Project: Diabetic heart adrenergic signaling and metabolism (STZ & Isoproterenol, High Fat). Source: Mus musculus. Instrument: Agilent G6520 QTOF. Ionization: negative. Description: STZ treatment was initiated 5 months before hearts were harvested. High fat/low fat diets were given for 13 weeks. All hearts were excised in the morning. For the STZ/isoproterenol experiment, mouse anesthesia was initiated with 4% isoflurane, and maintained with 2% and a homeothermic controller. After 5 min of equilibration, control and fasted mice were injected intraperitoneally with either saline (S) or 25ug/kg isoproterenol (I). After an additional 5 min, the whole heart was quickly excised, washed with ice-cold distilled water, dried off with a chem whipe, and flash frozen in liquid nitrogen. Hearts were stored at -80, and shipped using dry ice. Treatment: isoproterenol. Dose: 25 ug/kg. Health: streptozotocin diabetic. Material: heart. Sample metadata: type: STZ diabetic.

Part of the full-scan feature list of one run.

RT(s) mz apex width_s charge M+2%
552 836.979 9.0e3 10 1 35
553 711.968 1.4e4 10 1 24
553 858.961 7.2e3 9 1 33
553 214.133 5.9e3 13 1 -
554 196.018 1.9e4 12 1 6
555 439.037 2.3e4 15 1 12
555 151.993 1.4e4 12 1 -
555 586.029 9.3e3 12 1 18
557 607.083 8.0e3 17 1 18
557 475.940 5.4e3 12 - -
558 178.008 1.9e4 12 1 6
558 314.026 7.8e3 33 - -
559 292.045 9.3e4 23 1 6
559 496.994 7.2e3 16 1 -
560 460.091 2.5e4 20 1 8
560 181.956 1.3e4 61 - -
561 482.073 5.6e3 24 1 -
561 665.041 5.1e3 16 1 44
562 131.074 3.0e4 23 - -
562 350.002 1.2e4 24 - -
562 518.048 9.6e3 21 1 49
562 628.140 8.8e3 20 - -
563 978.623 6.8e3 25 1 -
563 686.094 5.5e3 17 - -
563 351.999 5.3e3 21 - -
564 145.053 7.9e5 26 1 1
564 128.029 3.2e4 28 - -
564 174.078 1.9e4 22 - -
564 109.034 1.2e4 26 - -
564 313.099 1.5e5 19 1 2
564 127.043 9.1e4 27 - -
565 481.145 2.5e4 15 1 6
565 342.124 8.9e3 17 - -
566 227.053 1.8e4 28 - -
566 539.104 1.0e4 17 1 40
566 503.126 8.9e3 17 1 -
566 649.194 6.4e3 16 - -
567 205.006 1.5e4 23 - -
568 203.009 4.2e4 23 - -
568 335.080 2.3e4 20 1 3
568 371.055 1.9e4 18 1 35
569 124.989 1.3e4 10 - -
569 429.012 5.2e3 18 - -
571 167.034 7.9e4 28 1 -
571 357.061 1.1e4 21 1 -
572 249.034 6.5e3 22 - -
572 393.037 6.0e3 19 1 40
573 568.246 1.5e4 17 1 15
573 224.991 8.8e3 23 - -
574 207.028 1.0e4 23 - -
577 103.033 7.8e3 17 - -
583 892.576 1.4e4 99 - -
585 122.960 8.5e3 26 - -
586 188.929 1.1e4 21 - -
586 893.579 7.8e3 98 - -
588 141.008 1.6e4 48 1 -
593 59.010 6.7e3 39 - -
593 246.886 5.3e3 23 - -
604 325.092 1.0e4 27 - -
609 131.038 9.1e3 23 - -
612 154.053 3.9e4 30 1 -
617 235.027 5.7e3 17 - -
619 909.517 1.4e4 31 - -
622 268.787 9.1e3 18 - -
622 92.921 7.9e3 29 - -
623 270.784 5.8e3 19 - -
623 266.790 5.7e3 17 - -
623 94.918 5.3e3 28 - -
624 910.520 8.1e3 32 1 -
625 699.449 8.5e3 23 1 48
625 232.106 8.1e3 9 1 -
626 868.532 1.8e4 32 1 49
627 300.025 1.0e4 10 1 8
635 188.928 8.4e3 13 1 -
635 246.885 5.5e3 31 - -
639 171.017 7.1e3 17 - -
640 148.975 5.7e3 16 - -
641 187.032 1.1e6 17 1 -
641 186.035 2.7e5 17 - -
641 108.983 8.3e3 15 - -
641 223.007 7.2e3 12 1 -
642 220.999 1.2e4 15 - -
642 110.999 8.4e3 15 - -
642 89.018 5.8e3 15 - -
642 293.020 5.5e3 9 1 -
643 115.013 8.7e4 18 1 1
643 1009.992 3.7e4 14 1 5
643 114.017 2.1e4 18 - -
643 922.585 8.6e3 14 1 20
643 146.973 7.0e3 14 1 -
643 192.996 5.2e3 18 - -
645 215.044 8.2e3 5 - -
646 181.039 6.7e3 11 1 -
647 103.033 3.3e4 9 1 1
647 59.010 1.1e4 12 - -
648 201.046 1.7e5 8 1 -
649 200.050 3.9e4 8 - -
650 287.044 1.2e4 7 1 -
652 189.030 3.6e4 8 1 2
652 129.010 5.7e3 21 - -
653 965.966 6.4e3 10 1 -
654 122.959 6.5e3 61 - -
659 316.106 1.1e4 11 1 6
659 88.034 1.0e4 10 - -
660 218.092 6.1e5 10 1 1
660 445.181 4.0e4 8 1 6
660 146.073 3.7e4 11 1 -
660 322.062 2.9e4 12 1 7
660 276.048 1.4e4 10 1 34
660 549.152 1.4e4 8 1 10
660 437.193 1.3e4 8 - -
660 240.073 1.1e4 10 1 -
660 254.067 1.0e4 13 - -
660 444.184 9.4e3 8 - -
660 452.159 7.4e3 13 1 14
660 244.087 7.2e3 11 1 -
660 548.156 6.4e3 9 - -
660 300.091 5.6e3 9 - -
661 226.077 1.2e4 10 1 -
661 438.156 8.8e3 14 1 9
661 321.066 6.3e3 13 - -
667 309.098 5.4e4 11 1 7
671 128.027 9.4e4 10 1 1
671 150.008 8.3e3 10 1 -
676 788.495 9.6e3 247 - -
679 762.480 1.6e4 248 1 -
683 894.563 6.9e3 107 - -
691 173.093 1.3e4 28 1 -
691 103.033 6.1e3 13 - -
692 217.071 1.8e4 11 - -
700 187.061 1.2e4 10 1 -
709 108.013 8.5e3 14 - -
711 151.017 1.5e5 15 1 1
713 225.087 1.1e4 17 1 -
733 135.021 7.2e4 10 1 1
733 279.039 9.4e3 7 - -
735 203.092 5.4e3 12 - -
744 245.031 1.7e4 13 1 9
745 245.030 1.8e4 10 1 9
751 886.521 1.0e4 163 - -
753 286.046 5.6e4 10 1 8
753 166.008 1.6e4 10 1 8
753 179.046 7.7e3 14 1 -
754 195.040 1.1e4 10 1 -
755 145.089 7.8e3 28 1 -
762 220.875 9.6e3 108 - -
762 59.010 8.5e3 116 - -
776 885.518 1.9e4 171 - -
780 236.849 1.2e4 90 - -
789 154.910 5.8e3 79 - -
825 167.011 1.9e4 10 1 -
833 225.941 5.1e3 10 - -
834 169.976 4.2e4 10 1 9
834 362.946 1.1e4 8 1 16
834 378.921 1.0e4 7 1 23
835 154.002 1.8e4 10 1 -
835 324.990 9.2e3 8 - -
835 88.034 7.6e3 10 1 -
836 132.022 3.8e5 11 1 1
836 303.009 5.9e4 8 1 10
836 114.996 2.7e4 11 1 -
836 287.035 2.6e4 8 1 4
836 340.964 1.3e4 9 1 15
836 114.012 1.1e4 10 - -
837 71.009 6.8e3 10 - -
839 339.005 9.5e3 9 1 -
839 376.959 8.5e3 10 1 -
840 317.024 4.1e4 8 1 9
840 301.051 1.7e4 8 1 -
840 354.979 1.4e4 7 1 16
840 392.937 7.7e3 7 - -
843 146.037 5.1e5 11 1 1
843 128.027 6.7e4 11 - -
843 129.027 5.2e3 10 1 -
844 102.049 6.1e4 11 1 1
844 331.039 5.3e4 9 1 10
844 183.991 4.9e4 13 1 8
844 368.994 2.3e4 8 1 17
844 315.066 2.2e4 8 1 -
844 353.020 1.5e4 8 1 -
844 390.975 1.3e4 9 1 -
844 406.949 1.2e4 9 1 26
845 168.018 2.4e4 12 1 -
859 220.875 6.6e3 64 - -
859 236.848 6.6e3 44 - -
863 428.008 5.2e3 10 1 -
865 540.032 1.5e4 11 1 6
904 239.022 5.2e3 10 - -
923 445.034 1.9e4 11 1 4
940 328.043 5.2e3 31 - -
941 306.062 6.1e4 28 1 -
941 344.017 6.6e3 26 - -
941 168.033 6.5e3 18 1 -
974 140.003 1.4e4 13 1 -
1081 154.937 5.8e3 278 - -
1087 286.897 6.7e3 110 - -
1091 425.061 1.2e4 14 1 13
1101 318.061 2.0e4 21 1 -
1106 232.912 1.9e4 115 - -
1112 224.011 5.3e4 8 1 6
